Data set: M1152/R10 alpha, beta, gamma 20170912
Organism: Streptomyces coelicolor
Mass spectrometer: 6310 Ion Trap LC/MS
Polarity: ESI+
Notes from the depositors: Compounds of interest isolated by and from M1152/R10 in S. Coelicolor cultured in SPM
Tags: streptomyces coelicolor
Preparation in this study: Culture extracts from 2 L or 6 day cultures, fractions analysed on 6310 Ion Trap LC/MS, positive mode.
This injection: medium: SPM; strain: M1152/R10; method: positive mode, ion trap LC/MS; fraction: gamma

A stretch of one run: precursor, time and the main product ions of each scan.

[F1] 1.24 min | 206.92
176.62: 100 / 120.50: 75 / 196.25: 65 / 189.50: 56 / 106.88: 52 / 188.38: 48 / 191.50: 44 / 105.62: 43 / 195.38: 43 / 143.50: 42

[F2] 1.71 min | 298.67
280.88: 100 / 140.75: 47 / 281.75: 43 / 278.75: 36 / 296.88: 29 / 279.88: 24 / 282.75: 20 / 293.62: 18 / 263.75: 14 / 122.75: 12

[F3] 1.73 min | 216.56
202.50: 100 / 199.50: 77 / 207.12: 57 / 157.50: 50 / 197.50: 46 / 138.62: 46 / 126.38: 44 / 200.62: 44 / 214.00: 40 / 186.62: 32

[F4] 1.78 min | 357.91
207.75: 100 / 225.75: 73 / 356.25: 71 / 288.62: 31 / 345.00: 29 / 357.62: 28 / 336.75: 28 / 330.62: 24 / 259.62: 23 / 342.75: 22

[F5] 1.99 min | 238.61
132.75: 100 / 218.50: 55 / 176.62: 47 / 220.88: 47 / 117.75: 39 / 202.50: 36 / 166.38: 28 / 208.88: 25 / 209.75: 25 / 124.75: 24

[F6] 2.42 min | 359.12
207.62: 100 / 225.75: 68 / 282.88: 45 / 340.88: 35 / 316.75: 30 / 206.62: 22 / 290.62: 20 / 338.75: 18 / 346.62: 17 / 329.12: 17

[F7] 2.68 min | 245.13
226.62: 100 / 216.75: 89 / 119.75: 82 / 227.88: 34 / 225.25: 28 / 196.50: 26 / 224.88: 25 / 228.38: 23 / 199.62: 22 / 168.62: 17

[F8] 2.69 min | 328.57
309.75: 100 / 311.00: 90 / 327.00: 67 / 132.62: 64 / 312.88: 60 / 319.75: 52 / 317.00: 48 / 304.62: 47 / 297.88: 45 / 268.50: 42

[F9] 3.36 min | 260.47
192.50: 100 / 240.50: 74 / 258.50: 51 / 173.50: 48 / 128.50: 47 / 241.75: 38 / 243.38: 38 / 227.62: 33 / 260.50: 32 / 122.75: 32

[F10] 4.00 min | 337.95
180.62: 100 / 178.62: 44 / 317.88: 35 / 336.00: 28 / 179.62: 15 / 291.88: 9 / 181.62: 7 / 320.00: 6 / 273.88: 4 / 292.88: 4

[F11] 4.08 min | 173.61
155.75: 100 / 113.62: 30 / 164.88: 25 / 111.50: 20 / 116.62: 20 / 169.00: 17 / 171.00: 16 / 115.62: 12 / 114.88: 11 / 137.62: 10

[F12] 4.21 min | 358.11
201.50: 100 / 178.62: 77 / 178.75: 70 / 356.12: 19 / 225.62: 19 / 257.62: 11 / 338.88: 11 / 338.12: 10 / 282.75: 9 / 324.88: 8

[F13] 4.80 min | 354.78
337.00: 100 / 353.00: 52 / 335.88: 38 / 122.88: 30 / 335.00: 29 / 180.62: 25 / 140.62: 25 / 338.00: 18 / 295.00: 14 / 268.38: 11

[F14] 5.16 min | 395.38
236.62: 100 / 377.00: 80 / 351.12: 52 / 180.62: 51 / 338.12: 43 / 379.00: 36 / 380.62: 12 / 378.12: 12 / 352.62: 11 / 248.88: 11

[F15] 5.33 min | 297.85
279.88: 100 / 140.62: 69 / 280.88: 58 / 122.88: 54 / 278.88: 27 / 295.75: 18 / 277.88: 15 / 263.88: 11 / 268.75: 10 / 261.62: 8

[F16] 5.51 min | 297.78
279.75: 100 / 280.88: 46 / 140.75: 44 / 122.75: 40 / 277.75: 40 / 278.75: 29 / 296.00: 18 / 296.12: 11 / 141.62: 10 / 290.50: 9

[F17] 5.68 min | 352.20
334.00: 100 / 336.00: 19 / 305.88: 17 / 350.12: 16 / 333.00: 14 / 284.75: 12 / 338.00: 10 / 331.88: 10 / 249.62: 10 / 338.38: 10

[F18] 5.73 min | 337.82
319.88: 100 / 320.00: 93 / 180.62: 22 / 336.00: 15 / 207.62: 5 / 317.88: 4 / 318.62: 4 / 207.75: 4 / 181.62: 4 / 291.88: 4

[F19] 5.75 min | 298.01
279.75: 100 / 279.88: 98 / 140.75: 62 / 122.75: 51 / 122.88: 44 / 279.00: 15 / 277.75: 14 / 295.88: 13 / 157.50: 12 / 281.75: 9

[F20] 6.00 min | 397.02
351.12: 100 / 379.00: 42 / 379.12: 39 / 376.88: 19 / 387.62: 16 / 298.00: 15 / 356.00: 13 / 382.12: 13 / 380.12: 12 / 380.38: 12

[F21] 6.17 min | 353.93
334.00: 100 / 225.50: 76 / 352.12: 40 / 338.00: 38 / 213.50: 27 / 307.88: 26 / 308.00: 26 / 167.50: 22 / 336.00: 19 / 332.75: 19

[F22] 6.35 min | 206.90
176.62: 100 / 189.62: 49 / 158.62: 29 / 136.75: 26 / 188.50: 25 / 186.62: 23 / 175.62: 22 / 148.75: 18 / 118.88: 18 / 106.88: 17

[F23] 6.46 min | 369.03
337.00: 100 / 337.12: 89 / 196.62: 22 / 196.75: 20 / 335.00: 10 / 352.00: 9 / 304.88: 9 / 351.12: 8 / 367.00: 8 / 366.00: 6

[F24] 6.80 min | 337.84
320.00: 100 / 335.88: 83 / 336.00: 77 / 180.75: 63 / 178.75: 29 / 318.00: 28 / 179.62: 25 / 318.62: 20 / 207.62: 20 / 293.88: 15

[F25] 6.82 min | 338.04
320.00: 100 / 180.62: 95 / 336.00: 81 / 321.00: 26 / 317.88: 24 / 207.62: 22 / 319.12: 21 / 327.00: 14 / 305.88: 14 / 179.62: 11

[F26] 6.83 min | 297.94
279.88: 100 / 277.88: 82 / 140.75: 67 / 280.75: 64 / 122.88: 43 / 278.88: 34 / 296.00: 26 / 157.50: 18 / 261.50: 17 / 138.75: 16

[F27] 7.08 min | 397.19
351.12: 100 / 379.00: 34 / 168.62: 28 / 379.12: 28 / 350.12: 18 / 381.00: 10 / 353.12: 7 / 210.75: 5 / 333.12: 5 / 283.75: 4

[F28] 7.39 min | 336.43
319.88: 100 / 180.62: 97 / 291.88: 70 / 207.62: 58 / 317.88: 57 / 306.00: 38 / 334.88: 36 / 178.62: 35 / 178.75: 28 / 318.88: 24

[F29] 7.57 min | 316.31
297.88: 100 / 298.88: 58 / 279.88: 50 / 296.75: 38 / 299.75: 14 / 314.75: 13 / 313.62: 12 / 316.50: 10 / 201.50: 8 / 282.75: 7

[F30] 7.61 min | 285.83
267.75: 100 / 267.88: 94 / 249.75: 26 / 249.88: 20 / 265.75: 7 / 269.62: 5 / 266.75: 5 / 283.88: 5 / 251.00: 4 / 274.62: 4

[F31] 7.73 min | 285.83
267.75: 100 / 267.88: 94 / 249.75: 15 / 249.88: 14 / 266.75: 7 / 207.50: 6 / 265.75: 5 / 184.38: 5 / 171.25: 4 / 259.62: 3

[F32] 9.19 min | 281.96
263.88: 100 / 261.75: 13 / 279.88: 13 / 211.62: 11 / 122.75: 9 / 265.75: 8 / 122.88: 8 / 197.62: 7 / 169.50: 6 / 157.50: 6

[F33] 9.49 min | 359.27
282.88: 100 / 201.50: 35 / 201.62: 25 / 206.62: 20 / 206.75: 18 / 207.62: 17 / 340.12: 7 / 341.00: 5 / 220.62: 5 / 281.50: 4

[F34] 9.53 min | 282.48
263.88: 100 / 206.62: 83 / 176.62: 41 / 176.75: 33 / 207.62: 11 / 265.75: 10 / 157.62: 9 / 211.62: 9 / 205.88: 8 / 205.62: 6

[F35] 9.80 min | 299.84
281.88: 100 / 263.88: 12 / 279.88: 11 / 280.00: 10 / 140.75: 8 / 280.88: 6 / 122.75: 5 / 157.62: 3 / 211.62: 2 / 298.00: 2

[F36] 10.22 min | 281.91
263.75: 100 / 263.88: 89 / 211.62: 14 / 122.88: 8 / 279.88: 8 / 265.75: 7 / 197.75: 7 / 261.88: 6 / 157.50: 5 / 169.62: 5

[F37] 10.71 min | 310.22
291.88: 100 / 267.75: 82 / 277.88: 28 / 308.00: 19 / 251.75: 19 / 171.62: 13 / 158.62: 12 / 278.88: 7 / 225.62: 7 / 183.62: 7

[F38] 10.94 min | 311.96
293.88: 100 / 307.88: 51 / 308.00: 41 / 309.00: 36 / 291.75: 33 / 253.75: 14 / 282.00: 12 / 211.50: 12 / 267.62: 10 / 292.50: 10

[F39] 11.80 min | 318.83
275.88: 100 / 281.88: 80 / 298.88: 52 / 301.00: 51 / 207.62: 46 / 309.00: 36 / 309.88: 34 / 162.62: 34 / 310.38: 32 / 283.00: 28

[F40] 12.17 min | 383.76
382.00: 100 / 384.12: 79 / 374.50: 75 / 367.00: 70 / 370.00: 62 / 376.88: 61 / 375.38: 59 / 241.62: 55 / 368.00: 53 / 353.88: 53

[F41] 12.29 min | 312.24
293.88: 100 / 307.88: 23 / 308.88: 21 / 295.75: 17 / 140.62: 14 / 310.00: 12 / 122.75: 12 / 291.75: 10 / 275.88: 9 / 253.88: 8

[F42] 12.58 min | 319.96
275.75: 100 / 207.62: 71 / 162.62: 58 / 207.75: 44 / 277.88: 35 / 179.50: 30 / 281.88: 25 / 310.00: 25 / 299.88: 18 / 300.00: 18

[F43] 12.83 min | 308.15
263.75: 100 / 305.88: 76 / 179.50: 49 / 291.00: 43 / 264.88: 41 / 227.50: 36 / 240.50: 35 / 291.88: 34 / 289.12: 33 / 230.75: 28

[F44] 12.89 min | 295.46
277.88: 100 / 275.88: 76 / 293.88: 43 / 136.75: 40 / 276.88: 39 / 120.75: 23 / 156.62: 20 / 265.88: 20 / 279.12: 17 / 139.62: 15

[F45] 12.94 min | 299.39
281.88: 100 / 279.88: 19 / 263.88: 18 / 140.75: 17 / 122.75: 11 / 280.88: 6 / 157.62: 3 / 211.62: 2 / 139.62: 1 / 211.75: 1

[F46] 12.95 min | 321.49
277.88: 100 / 275.88: 53 / 162.62: 48 / 207.50: 41 / 179.62: 29 / 207.62: 29 / 319.00: 24 / 317.88: 24 / 318.00: 23 / 276.88: 21

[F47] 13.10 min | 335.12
317.00: 100 / 178.62: 68 / 332.88: 29 / 331.00: 22 / 247.75: 21 / 289.88: 21 / 332.12: 16 / 329.88: 16 / 315.88: 8 / 248.62: 7

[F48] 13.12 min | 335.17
316.88: 100 / 317.00: 97 / 178.62: 43 / 247.62: 27 / 333.00: 26 / 289.88: 21 / 315.88: 12 / 315.75: 11 / 248.75: 10 / 331.12: 10

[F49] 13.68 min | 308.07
263.75: 100 / 263.88: 95 / 304.88: 73 / 179.50: 43 / 206.62: 24 / 294.75: 21 / 290.00: 20 / 291.00: 19 / 150.62: 19 / 278.62: 17

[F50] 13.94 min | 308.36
264.00: 100 / 304.88: 65 / 290.88: 55 / 179.50: 55 / 303.88: 50 / 260.88: 44 / 150.75: 40 / 306.00: 39 / 281.75: 30 / 211.50: 25

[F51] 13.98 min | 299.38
281.88: 100 / 279.88: 21 / 140.88: 17 / 122.88: 15 / 263.88: 14 / 280.75: 6 / 157.75: 3 / 139.62: 2 / 123.88: 2 / 197.50: 1

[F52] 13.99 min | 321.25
275.88: 100 / 277.88: 92 / 207.62: 59 / 162.62: 51 / 179.50: 32 / 317.88: 30 / 276.88: 24 / 316.88: 21 / 318.50: 19 / 310.25: 14

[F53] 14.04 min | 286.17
267.88: 100 / 249.75: 19 / 249.88: 15 / 269.88: 5 / 266.88: 3 / 265.88: 3 / 266.50: 3 / 283.88: 3 / 169.62: 2 / 251.88: 1

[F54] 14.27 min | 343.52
201.50: 100 / 201.62: 86 / 342.00: 15 / 240.00: 4 / 338.88: 3 / 157.50: 3 / 339.12: 3 / 157.62: 3 / 340.12: 3 / 203.50: 2

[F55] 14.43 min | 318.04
275.75: 100 / 281.88: 69 / 207.62: 62 / 162.62: 33 / 309.12: 22 / 261.62: 21 / 261.88: 18 / 297.88: 16 / 122.75: 16 / 279.75: 13

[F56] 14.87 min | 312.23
293.88: 100 / 140.75: 47 / 122.88: 36 / 171.62: 14 / 298.00: 5 / 157.62: 4 / 253.62: 3 / 307.88: 3 / 267.88: 2 / 310.00: 2

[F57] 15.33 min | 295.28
276.88: 100 / 156.62: 51 / 224.62: 32 / 224.75: 29 / 138.75: 23 / 120.75: 16 / 212.62: 16 / 120.88: 15 / 157.62: 14 / 212.75: 12

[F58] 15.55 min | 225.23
206.75: 100 / 206.88: 92 / 205.75: 5 / 195.75: 3 / 166.88: 2 / 208.62: 2 / 198.50: 2 / 208.88: 2 / 150.62: 1 / 222.75: 1

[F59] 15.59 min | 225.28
206.75: 100 / 206.88: 92 / 208.62: 4 / 166.50: 3 / 205.12: 3 / 166.62: 2 / 221.12: 1 / 138.75: 1

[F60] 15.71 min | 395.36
384.00: 100 / 371.88: 62 / 377.12: 25 / 376.12: 18 / 373.88: 18 / 379.00: 16 / 370.75: 12 / 374.75: 11 / 378.00: 11 / 375.38: 11

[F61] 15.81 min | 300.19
281.88: 100 / 263.88: 15 / 264.00: 11 / 280.62: 4 / 283.88: 2 / 279.88: 1 / 197.62: 1 / 211.62: 1 / 122.75: 1 / 197.75: 1

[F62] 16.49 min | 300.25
281.88: 100 / 263.88: 14 / 264.00: 11 / 264.88: 4 / 283.88: 2 / 280.88: 2 / 157.62: 1 / 140.88: 1 / 280.12: 1 / 280.50: 1

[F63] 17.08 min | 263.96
122.88: 100 / 221.62: 76 / 235.88: 49 / 153.62: 43 / 179.75: 33 / 193.62: 31 / 150.75: 30 / 195.62: 27 / 178.38: 27 / 207.50: 24

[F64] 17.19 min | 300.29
281.88: 100 / 263.88: 19 / 264.00: 14 / 280.50: 2 / 283.75: 2 / 157.62: 1 / 197.75: 1 / 211.62: 1

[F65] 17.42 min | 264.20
122.75: 100 / 221.75: 57 / 235.75: 49 / 235.88: 43 / 193.62: 40 / 207.62: 34 / 153.75: 31 / 245.75: 29 / 195.62: 28 / 181.62: 24

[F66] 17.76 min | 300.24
281.88: 100 / 263.88: 15 / 264.00: 12 / 280.75: 3 / 283.88: 3 / 280.62: 2 / 197.62: 2 / 157.62: 2 / 280.00: 1 / 211.62: 1

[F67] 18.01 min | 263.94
122.88: 100 / 221.75: 68 / 195.75: 48 / 153.88: 36 / 207.62: 32 / 245.75: 30 / 179.50: 22 / 141.62: 18 / 168.00: 18 / 261.88: 16

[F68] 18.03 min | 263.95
123.00: 100 / 195.62: 73 / 235.75: 60 / 221.75: 56 / 179.62: 46 / 207.62: 44 / 141.75: 32 / 153.75: 28 / 165.62: 25 / 155.75: 25

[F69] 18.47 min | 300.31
281.88: 100 / 263.88: 15 / 264.00: 11 / 283.88: 4 / 280.62: 3 / 169.62: 1 / 157.62: 1

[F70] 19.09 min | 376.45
302.00: 100 / 293.00: 85 / 208.75: 30 / 208.88: 24 / 358.12: 23 / 292.00: 10 / 275.00: 10 / 218.75: 4 / 304.00: 3 / 125.88: 2

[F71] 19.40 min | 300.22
281.88: 100 / 263.88: 17 / 264.00: 12 / 280.75: 2 / 280.62: 2 / 157.62: 1 / 211.75: 1 / 283.88: 1 / 197.62: 1 / 284.12: 1

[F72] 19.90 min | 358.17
225.75: 100 / 356.12: 76 / 201.50: 50 / 283.00: 44 / 201.75: 43 / 340.00: 37 / 207.75: 32 / 338.00: 32 / 311.88: 28 / 339.12: 26

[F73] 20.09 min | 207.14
176.62: 100 / 176.75: 72 / 107.88: 57 / 189.75: 57 / 121.75: 53 / 166.62: 50 / 148.75: 40 / 204.62: 38 / 188.62: 34 / 124.75: 25

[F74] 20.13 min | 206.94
176.62: 100 / 122.75: 64 / 170.50: 50 / 106.75: 42 / 136.62: 38 / 108.75: 38 / 188.75: 31 / 100.75: 31 / 178.88: 31 / 160.62: 29

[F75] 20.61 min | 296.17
277.75: 100 / 277.88: 98 / 293.88: 26 / 295.88: 24 / 183.50: 23 / 157.50: 20 / 120.75: 20 / 157.62: 18 / 225.62: 15 / 276.88: 13

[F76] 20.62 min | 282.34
263.75: 100 / 263.88: 94 / 211.50: 11 / 169.62: 7 / 265.75: 7 / 265.88: 6 / 122.75: 6 / 122.88: 5 / 197.62: 5 / 262.88: 4

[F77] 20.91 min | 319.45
273.75: 100 / 317.88: 96 / 178.62: 34 / 219.50: 22 / 219.62: 17 / 300.88: 14 / 275.88: 14 / 179.50: 14 / 225.88: 10 / 245.62: 8

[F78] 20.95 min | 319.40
273.75: 100 / 317.88: 75 / 273.88: 72 / 178.50: 33 / 178.62: 32 / 219.62: 30 / 310.50: 24 / 302.75: 17 / 301.00: 16 / 260.62: 16

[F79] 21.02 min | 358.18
207.62: 100 / 201.50: 64 / 225.75: 53 / 356.25: 50 / 340.12: 44 / 312.00: 37 / 282.75: 33 / 200.38: 31 / 338.75: 26 / 341.00: 19

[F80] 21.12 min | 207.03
176.62: 100 / 177.62: 54 / 158.75: 45 / 178.50: 30 / 122.75: 27 / 130.75: 25 / 158.88: 25 / 148.75: 21 / 203.88: 18 / 124.88: 16

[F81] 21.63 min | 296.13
277.75: 100 / 278.75: 39 / 293.88: 36 / 295.88: 34 / 276.88: 25 / 138.75: 25 / 157.62: 21 / 279.75: 20 / 225.62: 15 / 120.75: 13

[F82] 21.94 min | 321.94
277.88: 100 / 278.00: 97 / 178.62: 67 / 319.88: 66 / 179.50: 19 / 181.50: 14 / 275.00: 11 / 276.00: 11 / 302.88: 10 / 182.50: 9

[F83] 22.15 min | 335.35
192.50: 100 / 317.00: 12 / 318.00: 10 / 191.38: 7 / 178.62: 6 / 333.00: 5 / 319.12: 4 / 319.50: 2 / 316.00: 2 / 303.88: 1

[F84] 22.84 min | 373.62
231.62: 100 / 340.00: 87 / 372.00: 47 / 341.00: 31 / 342.00: 11 / 355.00: 10 / 373.25: 7 / 300.88: 7 / 304.62: 6 / 359.88: 6

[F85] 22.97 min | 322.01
277.88: 100 / 178.50: 79 / 178.62: 50 / 319.88: 42 / 320.25: 37 / 302.88: 16 / 181.62: 11 / 179.75: 11 / 182.62: 10 / 261.88: 10

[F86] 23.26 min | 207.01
132.62: 100 / 151.75: 93 / 162.00: 93 / 176.50: 85 / 107.62: 75 / 134.62: 56 / 191.50: 49 / 148.88: 42 / 135.50: 40 / 136.75: 37

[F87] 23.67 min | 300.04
281.88: 100 / 280.88: 17 / 279.88: 14 / 297.88: 11 / 263.75: 8 / 122.75: 4 / 140.62: 4 / 122.88: 3 / 211.62: 3 / 264.75: 3

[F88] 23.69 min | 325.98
307.88: 100 / 324.00: 27 / 267.75: 21 / 289.88: 13 / 268.88: 11 / 290.88: 10 / 305.88: 10 / 281.88: 9 / 306.00: 9 / 292.75: 7

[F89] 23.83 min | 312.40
293.88: 100 / 140.75: 50 / 122.75: 42 / 171.62: 12 / 297.88: 7 / 292.25: 5 / 141.75: 5 / 292.75: 4 / 157.50: 4 / 139.50: 3

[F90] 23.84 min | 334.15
313.88: 100 / 221.62: 90 / 314.00: 85 / 162.62: 43 / 193.50: 35 / 315.88: 9 / 332.12: 5 / 178.62: 4 / 317.00: 4 / 161.50: 3

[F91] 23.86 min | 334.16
313.88: 100 / 221.62: 96 / 314.00: 87 / 162.62: 51 / 193.50: 39 / 193.62: 33 / 316.00: 13 / 220.50: 4 / 161.38: 4 / 312.25: 4

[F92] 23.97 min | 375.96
344.00: 100 / 373.88: 29 / 310.00: 28 / 341.88: 14 / 356.12: 13 / 310.88: 9 / 309.00: 9 / 357.00: 7 / 201.62: 7 / 342.88: 7

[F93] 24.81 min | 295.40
276.88: 100 / 277.00: 86 / 156.62: 60 / 156.75: 54 / 138.75: 30 / 224.75: 29 / 120.88: 19 / 212.62: 11 / 259.75: 10 / 183.62: 10

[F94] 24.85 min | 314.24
295.88: 100 / 155.62: 85 / 143.62: 54 / 171.50: 52 / 171.62: 50 / 261.88: 23 / 297.88: 17 / 172.50: 12 / 279.88: 11 / 123.00: 8

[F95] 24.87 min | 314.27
295.88: 100 / 155.62: 97 / 171.50: 63 / 171.62: 57 / 143.62: 35 / 261.75: 24 / 261.88: 20 / 298.00: 16 / 279.88: 14 / 157.62: 10

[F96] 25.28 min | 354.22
322.00: 100 / 349.00: 98 / 349.12: 86 / 211.50: 85 / 350.12: 84 / 211.62: 76 / 351.12: 48 / 342.00: 45 / 318.88: 24 / 352.12: 24

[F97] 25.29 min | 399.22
367.12: 100 / 349.12: 97 / 381.12: 67 / 379.25: 19 / 350.00: 17 / 224.62: 16 / 366.00: 15 / 382.12: 12 / 380.00: 11 / 397.12: 10

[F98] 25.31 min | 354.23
349.12: 100 / 350.12: 91 / 322.00: 73 / 322.12: 59 / 211.50: 57 / 351.12: 54 / 319.88: 29 / 335.00: 27 / 341.88: 26 / 342.00: 23

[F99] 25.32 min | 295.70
277.75: 100 / 157.62: 31 / 138.75: 26 / 120.75: 20 / 225.62: 20 / 293.88: 18 / 183.50: 18 / 156.62: 18 / 261.75: 18 / 278.88: 17

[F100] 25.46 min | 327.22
309.00: 100 / 309.12: 84 / 184.62: 12 / 311.00: 4 / 325.00: 4 / 307.75: 4 / 307.25: 3 / 224.75: 2 / 293.75: 2 / 238.75: 2

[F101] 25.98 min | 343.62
201.50: 100 / 323.88: 43 / 324.00: 42 / 293.88: 37 / 339.00: 28 / 339.12: 23 / 295.88: 18 / 325.88: 10 / 200.25: 7 / 334.50: 7

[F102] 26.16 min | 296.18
263.75: 100 / 183.62: 17 / 281.88: 15 / 211.62: 14 / 171.62: 14 / 225.75: 13 / 239.75: 9 / 169.62: 8 / 197.62: 6 / 122.88: 5

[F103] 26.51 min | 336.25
193.62: 100 / 193.50: 95 / 315.88: 54 / 316.00: 49 / 164.62: 21 / 164.75: 17 / 317.12: 16 / 315.00: 12 / 276.88: 10 / 332.12: 8

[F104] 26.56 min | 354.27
350.00: 100 / 350.12: 85 / 322.00: 45 / 319.00: 23 / 211.50: 23 / 349.00: 20 / 320.00: 15 / 351.88: 14 / 317.88: 12 / 334.12: 10

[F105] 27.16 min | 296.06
277.88: 100 / 183.50: 62 / 295.88: 62 / 294.00: 38 / 263.75: 33 / 225.62: 29 / 157.62: 29 / 225.75: 25 / 263.88: 25 / 138.88: 17

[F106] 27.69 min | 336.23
315.88: 100 / 193.50: 58 / 193.62: 46 / 315.00: 42 / 332.00: 33 / 332.12: 33 / 317.00: 25 / 317.88: 20 / 333.12: 20 / 164.62: 17

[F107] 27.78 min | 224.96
206.75: 100 / 205.38: 5 / 162.75: 1 / 208.50: 1 / 166.75: 1

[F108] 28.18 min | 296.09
277.75: 100 / 295.88: 38 / 296.00: 33 / 183.62: 32 / 157.62: 26 / 225.62: 17 / 138.75: 16 / 263.75: 15 / 293.75: 14 / 120.88: 10

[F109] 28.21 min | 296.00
277.88: 100 / 295.88: 37 / 183.62: 34 / 157.62: 22 / 293.88: 20 / 225.62: 19 / 138.75: 15 / 120.88: 12 / 263.75: 11 / 263.88: 10

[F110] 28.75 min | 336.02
316.00: 100 / 315.00: 81 / 193.50: 64 / 332.12: 41 / 316.88: 26 / 164.62: 19 / 317.88: 18 / 334.00: 15 / 319.00: 15 / 314.00: 13

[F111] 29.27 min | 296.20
277.88: 100 / 295.88: 20 / 296.00: 17 / 183.62: 16 / 157.50: 15 / 157.62: 15 / 138.75: 12 / 225.75: 12 / 263.88: 11 / 120.75: 9

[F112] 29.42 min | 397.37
299.00: 100 / 339.12: 77 / 280.88: 16 / 379.12: 6 / 337.38: 2 / 337.88: 2 / 337.25: 2 / 298.12: 2 / 321.00: 1 / 297.25: 1

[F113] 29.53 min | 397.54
299.00: 100 / 339.12: 84 / 280.88: 17 / 379.25: 6 / 282.00: 5 / 337.88: 2 / 341.00: 2 / 263.88: 1 / 297.50: 1 / 300.88: 1

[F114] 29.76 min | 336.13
315.88: 100 / 193.50: 79 / 319.12: 34 / 317.88: 34 / 180.62: 20 / 192.25: 13 / 319.88: 11 / 332.00: 10 / 333.88: 10 / 277.00: 10

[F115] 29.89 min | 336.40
315.88: 100 / 193.50: 99 / 316.88: 33 / 334.00: 30 / 180.50: 23 / 317.88: 21 / 319.88: 21 / 319.25: 19 / 332.25: 19 / 164.75: 19

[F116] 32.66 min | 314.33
295.88: 100 / 155.62: 40 / 171.50: 31 / 171.62: 31 / 143.62: 20 / 297.88: 7 / 261.88: 7 / 263.88: 6 / 295.00: 5 / 157.62: 4

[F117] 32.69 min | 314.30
296.00: 100 / 155.62: 26 / 171.50: 17 / 171.62: 17 / 143.62: 14 / 261.75: 7 / 263.88: 5 / 297.88: 5 / 122.88: 3 / 294.88: 3

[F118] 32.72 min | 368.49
225.50: 100 / 194.50: 99 / 365.00: 34 / 366.00: 25 / 351.88: 22 / 363.88: 13 / 327.00: 12 / 336.00: 11 / 349.25: 11 / 196.50: 10
